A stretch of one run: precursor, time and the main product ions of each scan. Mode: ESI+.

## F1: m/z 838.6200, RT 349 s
184.0721 35
651.5331 66
652.5361 99
653.5452 999
697.5075 73
758.6141 13
780.5527 377

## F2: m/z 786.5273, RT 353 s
184.0724 49
601.5177 999
645.5532 12
786.5333 659

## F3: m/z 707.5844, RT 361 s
86.0975 14
124.9996 34
184.0729 999
185.0758 316
186.0773 54
578.5220 40
705.2820 64

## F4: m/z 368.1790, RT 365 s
199.9746 740
205.2026 999
308.3270 306
323.3001 940
368.1756 669

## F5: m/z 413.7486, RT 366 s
62.0617 229
71.0915 49
136.9308 301
192.9650 61
195.9685 262
223.9621 427
265.2551 143
301.1487 169
339.3476 171
384.2692 76
395.4032 583
395.4304 58
396.3919 999
412.1367 178
413.7448 637

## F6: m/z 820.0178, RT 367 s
184.0714 999
185.0743 164
338.2994 162
338.3279 67
385.2721 704
408.9823 65
436.2737 67
603.5345 402
604.5395 79
621.5971 120
627.5229 191
635.5552 121
706.5251 128
706.5514 171
733.5005 65
760.5880 66
761.5753 359
761.5942 298
761.6202 111
762.6582 89
802.5538 114
820.0176 777

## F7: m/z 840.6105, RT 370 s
184.0723 101
313.2762 13
563.5378 34
581.5541 26
653.5549 37
654.5466 63
655.5596 652
699.5276 62
760.6305 40
782.5681 999
837.9632 12

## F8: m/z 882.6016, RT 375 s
184.0724 101
523.4717 5
605.5478 403
697.5220 11
865.5787 64
882.6000 999

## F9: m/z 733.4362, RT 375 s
86.0969 30
124.9995 70
184.0725 999
185.0751 415
495.3276 15
497.3448 17
550.4906 21
604.5360 19
731.2181 135

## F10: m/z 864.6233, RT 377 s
184.0729 90
679.5654 225
766.6439 13
806.5690 999

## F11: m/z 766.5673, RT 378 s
623.5042 110
624.5083 184
625.5109 999

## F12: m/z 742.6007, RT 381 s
184.0727 588
262.2513 39
313.2717 32
314.2722 27
421.2777 28
532.5152 25
544.5075 68
562.5182 85
599.4974 77
599.5323 23
600.5106 120
601.5074 999
627.5336 162
627.5659 29
724.5701 210
725.5021 39
725.5416 24

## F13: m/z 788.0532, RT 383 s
184.0731 57
339.2906 10
603.5347 999

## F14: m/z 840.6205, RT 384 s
184.0730 47
389.3045 16
402.3018 11
655.5655 999
699.5346 789
782.5695 467
837.8817 11

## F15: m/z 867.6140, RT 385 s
681.5806 109
682.5850 999
809.5875 65

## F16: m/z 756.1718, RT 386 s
125.0047 24
184.0727 999
262.2513 46
550.4772 83
558.5297 109
572.4672 46
572.4875 28
573.5027 28
576.5329 193
614.5230 23
696.4652 39
731.5990 25
734.5617 31
738.5919 337
753.5751 80
754.1073 25
754.1848 32

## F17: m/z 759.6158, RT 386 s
86.0972 36
124.9997 83
184.0725 999
184.9614 36
185.0750 426
496.3400 29
497.3440 35
576.5059 25
757.1511 179

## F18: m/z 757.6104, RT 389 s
184.0727 228
185.0760 10
262.2515 9
263.2538 7
547.5364 5
559.5275 31
577.5386 37
603.5331 43
739.5905 142
757.6158 999

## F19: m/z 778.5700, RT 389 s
184.0724 141
262.2544 8
579.5338 159
591.5332 8
592.5375 13
593.5425 47
598.5543 15
603.5366 14
605.5505 38
637.5181 88
720.5526 339
760.6121 31
778.5762 999

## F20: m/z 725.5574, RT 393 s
335.2579 205
336.2610 200
337.2732 382
338.2764 364
339.2893 851
340.2926 866
386.2447 450
387.2485 413
388.2604 211
389.2639 212
390.2758 135
391.2815 131
460.2878 37
461.2843 46
462.2966 62
463.3010 73
583.5059 92
584.5104 999
707.5178 109
723.2235 44

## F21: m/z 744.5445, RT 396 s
247.2420 13
252.2683 59
264.2682 238
282.2794 44
300.2903 35
534.5240 141
546.5241 552
548.5408 93
564.5346 704
582.5451 90
601.5185 75
602.5222 127
603.5255 623
724.2730 12
726.5876 999

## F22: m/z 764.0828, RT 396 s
184.0726 836
265.2715 85
387.2887 59
548.5375 152
549.5026 76
565.5229 71
566.5449 146
578.5284 118
579.5424 132
601.5187 118
623.5048 999
706.5447 271
721.4628 65
721.4772 100
728.5676 112
728.6019 497
746.5968 389
746.6260 122
747.6030 71
758.5594 74
762.1547 60
762.1839 67

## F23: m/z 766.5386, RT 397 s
184.0725 33
330.2805 12
339.2895 115
625.5179 999
766.5421 738

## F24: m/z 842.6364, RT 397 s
184.0725 100
656.5690 14
657.5800 575
701.5488 32
784.5849 999

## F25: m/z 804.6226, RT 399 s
184.0732 139
605.5478 477
619.5662 239
621.4875 28
624.5735 12
663.5319 44
689.6548 10
745.4773 27
746.5673 999
786.6187 12

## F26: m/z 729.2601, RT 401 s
184.0730 55
252.2616 12
252.2716 14
253.2721 12
264.2676 345
265.2721 127
266.2674 12
282.2797 37
283.2804 18
518.5258 18
530.5229 45
531.5285 77
532.5416 15
533.5370 10
548.5405 277
549.5435 353
566.5472 95
567.5516 107
710.5939 458
711.5952 999
727.2310 11

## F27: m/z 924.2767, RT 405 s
264.2713 34
281.0397 24
281.0611 26
341.0134 31
355.0678 184
371.0954 125
429.0835 140
445.1159 65
519.1415 25
612.6105 25
630.6208 153
792.6714 863
808.6580 29
809.6605 51
810.6295 28
810.6890 404
826.6899 51
872.6233 32
889.2184 80
890.6395 999
907.6553 39
924.2631 558

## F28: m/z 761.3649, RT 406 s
86.0973 44
124.9997 99
166.0621 22
184.0724 999
184.8561 32
184.9611 51
185.0749 254
496.3382 34
497.3446 31
504.3441 14
505.3473 14
578.5219 20
758.1683 13
759.1624 135

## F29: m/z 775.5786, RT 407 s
339.2903 66
340.2907 57
385.2742 845
386.2771 999
390.2768 462
391.2794 429
508.2783 55
509.2858 88
633.5256 38
634.5240 572
757.5338 57
757.5617 22
773.0734 27

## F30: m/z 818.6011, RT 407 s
184.0724 165
633.5735 22
677.5530 127
760.5849 999
818.6093 777

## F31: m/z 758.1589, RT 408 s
124.9993 26
184.0726 999
185.0758 40
339.2874 21
578.5465 15
617.5422 11
696.5386 15
726.5548 26
739.6107 17
740.5996 17
740.6242 16
755.6105 34
756.1957 19

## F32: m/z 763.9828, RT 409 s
124.9989 34
184.0727 999
185.0757 419
186.0768 318
187.0806 43
761.1611 44

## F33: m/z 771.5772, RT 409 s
184.0725 190
185.0762 19
250.2531 11
262.2517 77
263.2555 52
561.5424 38
572.5408 47
573.5419 223
575.5607 35
577.5222 18
590.5517 56
591.5542 282
599.4968 36
609.5621 38
629.5375 17
630.5460 42
723.4923 61
752.6031 14
753.6057 999
760.5823 511
761.5887 51

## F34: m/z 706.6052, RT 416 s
184.0725 235
285.2418 387
313.2741 218
509.4921 999
527.5039 703
565.5157 15
689.5535 25

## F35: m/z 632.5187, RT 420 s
119.0852 16
123.1159 18
135.1155 37
147.1126 26
161.1329 28
213.1545 16
243.2138 29
261.2129 47
263.2407 59
308.2876 19
317.2723 26
333.2555 20
334.2056 27
335.2574 366
337.2742 719
339.3002 47
523.4586 25
541.4608 60
597.4904 706
615.4979 435
615.5251 153
632.5213 999

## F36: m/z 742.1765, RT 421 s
176.1459 34
184.0753 151
252.2807 30
264.2590 113
264.2729 31
278.2834 286
298.3102 33
532.5372 117
544.5352 118
562.5149 30
562.5517 285
562.5764 30
573.5313 30
601.5147 879
603.5358 224
604.5446 93
627.5258 300
627.5482 132
627.5847 95
724.6092 999
725.4944 101

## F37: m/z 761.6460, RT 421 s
86.0970 24
124.9998 66
184.0726 999
185.0754 428
496.3409 19
497.3430 26
759.1618 136

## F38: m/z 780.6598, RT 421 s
184.0730 14
252.2685 14
262.2525 29
264.2675 184
282.2784 19
570.5627 17
582.5609 137
584.5733 21
600.5707 429
618.5803 64
639.5463 28
762.6250 999

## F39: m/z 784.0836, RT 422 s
86.0968 27
125.0006 43
146.9779 42
184.0719 999
185.0742 32
265.2716 32
586.5580 24
600.5035 115
600.5819 73
603.5764 28
604.5786 49
724.4987 53
724.5165 40
725.4970 72
760.6288 48
765.6243 119
765.6469 44
765.6603 28
765.6840 21
766.6041 104
766.6288 171
781.1390 35

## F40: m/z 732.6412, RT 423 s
184.0731 999
185.0749 73
284.2939 44
285.2411 34
285.2979 44
311.2587 75
313.2748 97
339.2943 29
534.5467 21
535.5059 380
550.5551 99
551.5592 206
552.5627 582
553.5190 281
568.5680 134
569.5661 367
570.5732 879
577.5198 71
591.5340 406
714.6130 30
730.2491 24

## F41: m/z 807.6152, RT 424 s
184.0722 120
185.0774 14
250.2519 11
262.2514 118
263.2548 67
280.2627 12
597.5831 13
608.5723 19
609.5817 113
611.5905 16
626.5840 65
627.5898 386
645.6043 73
652.5338 11
749.5859 41
788.6312 19
789.6420 999

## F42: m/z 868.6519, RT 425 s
184.0730 85
683.5957 869
810.6019 999

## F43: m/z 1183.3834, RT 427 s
289.1503 64
588.3193 41
614.3352 46
713.4000 30
831.0290 31
887.5791 51
937.1149 94
993.6494 85
1014.5709 35
1050.1921 92
1050.6886 29
1087.3378 84
1087.6680 36
1120.3585 412
1120.6938 126
1123.7246 68
1139.3668 57
1173.2566 116
1177.3868 32
1177.7091 104
1178.0520 46
1183.3877 999

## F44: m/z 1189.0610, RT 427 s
289.1506 54
614.3277 29
713.3990 28
831.0414 33
887.5836 32
937.1074 65
993.6511 49
1050.1942 74
1087.3391 83
1087.6768 32
1120.3589 354
1120.7006 102
1123.7240 60
1139.3701 53
1173.2657 56
1177.3868 26
1177.7117 105
1178.0555 37
1183.3899 999
1183.7220 345
1184.0621 57
1189.0659 114

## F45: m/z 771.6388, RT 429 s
184.0723 187
628.5379 27
629.5458 108
630.5528 999

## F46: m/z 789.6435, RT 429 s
184.0727 661
185.0756 240
186.0770 165
262.2513 63
263.2554 41
264.2685 119
562.5496 34
574.5518 264
592.5685 355
604.5374 294
609.5807 66
610.5776 106
754.6218 999
772.6292 857
787.1134 34

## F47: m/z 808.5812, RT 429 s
184.0722 36
262.2532 20
263.2555 21
264.2663 16
265.2699 12
385.2740 15
408.3818 11
526.2856 8
603.5291 13
609.5779 12
610.5815 31
625.5118 62
626.5875 11
627.5889 42
628.5924 129
646.6053 27
667.5577 9
749.5062 78
776.5459 9
789.6331 10
790.6461 362
808.5872 999

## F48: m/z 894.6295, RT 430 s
264.2709 11
265.2645 13
352.2852 14
614.6171 19
632.6387 30
633.6310 23
634.6370 19
634.6535 29
708.6118 15
709.6086 999
774.6180 15
776.6203 15
794.6649 23
794.6888 24
794.7196 15
796.6940 122
812.6860 15
814.6814 12
814.7101 42
836.5803 17
836.6164 101
894.6252 891

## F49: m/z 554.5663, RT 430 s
252.2672 22
253.2716 34
254.2743 15
264.2673 247
265.2711 399
266.2740 188
271.2812 11
282.2782 30
283.2827 47
284.2838 31
506.5215 30
518.5204 114
534.5232 34
535.5297 33
536.5303 999

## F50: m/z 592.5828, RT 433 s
247.2433 22
252.2688 221
264.2685 999
282.2803 139
328.3196 54
562.5523 270
574.5546 915
590.6750 21

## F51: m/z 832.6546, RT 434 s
184.0728 111
264.2710 13
633.5794 15
634.5947 17
652.6102 31
774.5969 999
814.6536 78
830.0635 11
832.6652 416

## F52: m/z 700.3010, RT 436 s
265.2562 201
309.2380 163
311.2508 846
311.2682 655
313.2747 999
337.2674 455
339.2831 427
339.3044 228
362.2363 118
364.2581 340
364.2746 236
388.2626 289
390.2774 703
390.2933 306
392.3053 184
419.2386 253
462.3121 67
559.5044 786
559.5292 146

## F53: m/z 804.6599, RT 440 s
184.0726 124
388.2616 218
389.3056 16
390.2699 18
415.3220 45
416.2899 15
417.3362 506
540.3475 31
619.5731 12
663.5723 216
689.6563 12
744.2114 11
746.6046 999
786.5798 24

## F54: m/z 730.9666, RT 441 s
265.2505 17
266.2553 18
292.2996 30
293.3035 41
294.3075 18
305.2841 19
306.2871 26
339.2892 625
340.2931 999
341.2959 642
390.2770 342
391.2800 552
392.2828 337
462.2977 27
463.2984 79
464.3017 70
465.3158 19
587.5383 58
588.5421 87
589.5468 570
712.5529 84
728.2368 28

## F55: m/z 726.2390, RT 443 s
81.0712 21
135.1116 18
337.2741 311
339.2874 999
388.2594 490
390.2659 87
390.2810 123
462.3069 100
462.3240 50
585.5131 113
585.5328 329
709.5080 41

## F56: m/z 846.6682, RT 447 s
184.0734 100
661.6113 146
788.6166 999
846.6636 338

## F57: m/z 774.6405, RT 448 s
184.0728 348
185.0753 14
266.2825 13
284.2951 22
328.3203 18
339.2899 25
576.5708 34
594.5828 629
605.5521 51
612.5929 999
632.5702 21
633.5745 116
756.6334 24

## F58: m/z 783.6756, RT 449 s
262.2518 78
263.2566 54
264.2676 55
265.2716 40
573.5740 14
584.5769 19
585.5790 124
587.5947 17
602.5869 68
603.5891 386
620.5964 12
621.5991 61
642.5767 11
724.5654 15
764.6364 16
765.6438 999

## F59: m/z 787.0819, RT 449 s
125.0000 19
184.0726 999
185.0753 76
250.2515 12
252.2675 25
264.2682 152
278.2821 12
282.2774 13
576.5712 54
577.5801 15
588.5721 320
589.5739 48
590.5922 33
606.5817 359
607.5876 71
624.5792 15
624.6028 17
768.6358 895
769.6328 304
784.1539 16
785.1537 24

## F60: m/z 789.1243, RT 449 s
86.0969 33
124.9993 79
166.0617 15
184.0723 999
185.0746 57
504.3426 11
524.3696 27
605.5500 11
786.1000 49
787.1012 18

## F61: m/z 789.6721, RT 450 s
86.0969 38
124.9991 88
184.0720 999
184.9607 57
185.0745 396
524.3694 39
525.3729 51
606.5513 34
787.1031 228

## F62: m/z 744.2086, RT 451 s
97.1015 21
184.0730 251
313.2837 28
339.2915 39
340.2913 84
405.2986 32
603.5303 999

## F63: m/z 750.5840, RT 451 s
184.0706 18
361.2648 17
361.2868 14
390.2764 28
605.5439 99
606.5489 44
606.5705 24
607.5573 363
607.6247 12
608.5596 289
609.5635 999
707.4965 67
746.5673 34
748.1496 19

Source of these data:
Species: Mus musculus
Treatment: high-fat diet
Material: sciatic nerve
Time: 24 weeks of age
Strain: C57BL/6
Study: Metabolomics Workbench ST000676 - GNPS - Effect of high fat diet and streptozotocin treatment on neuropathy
